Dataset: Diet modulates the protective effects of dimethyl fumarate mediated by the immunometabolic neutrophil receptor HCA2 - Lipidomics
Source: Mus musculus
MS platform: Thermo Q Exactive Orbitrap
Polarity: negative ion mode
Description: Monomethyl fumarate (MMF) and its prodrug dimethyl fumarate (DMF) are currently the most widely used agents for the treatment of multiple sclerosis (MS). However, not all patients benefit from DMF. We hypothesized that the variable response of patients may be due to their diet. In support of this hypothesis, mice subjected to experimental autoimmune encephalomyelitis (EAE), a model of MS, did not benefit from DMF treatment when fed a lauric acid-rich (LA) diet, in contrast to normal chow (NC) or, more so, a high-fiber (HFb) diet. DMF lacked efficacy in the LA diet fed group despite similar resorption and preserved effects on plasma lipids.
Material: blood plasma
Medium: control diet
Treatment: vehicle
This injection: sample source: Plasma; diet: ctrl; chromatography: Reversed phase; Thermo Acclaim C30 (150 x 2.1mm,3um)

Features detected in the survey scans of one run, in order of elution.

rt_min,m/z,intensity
14.80,987.6322,2.9e5
14.80,2757.9655,2.9e5
14.80,798.5976,2.7e5
14.80,1682.3252,2.7e5
14.80,808.6187,2.4e5
14.80,1002.6052,2.1e5
14.80,1753.3518,1.9e5
14.80,1796.3000,1.8e5
14.80,1756.3302,1.8e5
14.80,1660.3275,1.7e5
14.80,1820.3309,1.7e5
14.80,941.6369,1.7e5
14.80,1956.3084,1.6e5
14.80,1824.3174,1.6e5
14.80,969.6883,1.6e5
14.80,924.5046,1.4e5
14.80,1864.2852,1.3e5
14.80,1866.2870,1.2e5
14.80,1750.3112,1.1e5
14.80,1207.5682,9.8e4
14.84,742.5399,7.5e5
14.84,874.6668,6.3e5
14.84,2295.5711,6.1e5
14.84,1204.7865,5.4e5
14.84,1646.1219,4.5e5
14.84,920.6760,3.8e5
14.84,2755.9616,3.7e5
14.84,1238.7754,3.6e5
14.84,1817.2876,3.5e5
14.84,1017.6203,3.5e5
14.84,1679.6131,3.4e5
14.84,1272.7735,2.6e5
14.84,961.7130,2.6e5
14.84,1025.5891,2.3e5
14.84,2823.9347,2.3e5
14.84,957.6036,2.3e5
14.84,696.6153,2.2e5
14.84,1888.3243,2.2e5
14.84,865.6421,1.8e5
14.84,1953.2569,1.8e5
14.84,1728.3150,1.6e5
14.84,1105.8556,1.3e5
14.84,788.6194,7.9e4
14.90,840.6582,7.5e5
14.90,664.5895,5.4e5
14.90,1071.5920,4.0e5
14.90,794.6500,3.5e5
14.90,2364.5633,3.4e5
14.90,618.5832,3.2e5
14.90,1618.8770,3.0e5
14.90,650.6102,3.0e5
14.90,798.5655,2.7e5
14.90,1139.5792,2.2e5
14.90,1945.3044,1.9e5
14.90,1055.6219,1.4e5
14.90,708.6146,1.2e5
14.90,1105.6620,1.1e5
14.96,807.6119,4.7e5
14.96,1198.6174,4.4e5
14.96,1051.6090,2.4e5
14.96,1076.6580,1.5e5
14.96,874.5958,1.5e5
15.00,992.7127,3.1e5
15.00,928.6275,2.6e5
15.00,1648.3009,1.8e5
15.00,800.6180,1.7e5
15.00,984.6252,1.6e5
15.00,1920.2533,9.0e4
15.00,840.6135,8.5e4
15.00,1255.5682,6.4e4
15.05,902.6114,5.8e5
15.05,1644.3377,5.4e5
15.05,638.5737,5.3e5
15.05,1712.3247,4.6e5
15.05,1780.3113,3.6e5
15.05,774.6026,3.6e5
15.05,592.5681,3.2e5
15.05,1279.8263,3.1e5
15.05,822.5654,3.0e5
15.05,970.5990,2.7e5
15.05,1848.2978,2.6e5
15.05,1916.2840,2.0e5
15.05,913.6687,1.9e5
15.05,1038.5869,1.7e5
15.05,1093.5818,1.4e5
15.05,2053.2613,1.2e5
15.05,1984.2711,1.2e5
15.05,887.6591,1.1e5
15.05,682.5998,8.7e4
15.05,1106.5717,8.1e4
15.05,831.7671,7.5e4
15.05,1906.2535,7.1e4
15.05,1064.6020,6.8e4
15.05,914.6297,6.7e4
15.05,378.1538,4.9e4
15.10,1103.6107,7.5e5
15.10,916.5679,7.5e5
15.10,984.5556,5.0e5
15.10,1171.5983,4.9e5
15.10,876.6823,4.3e5
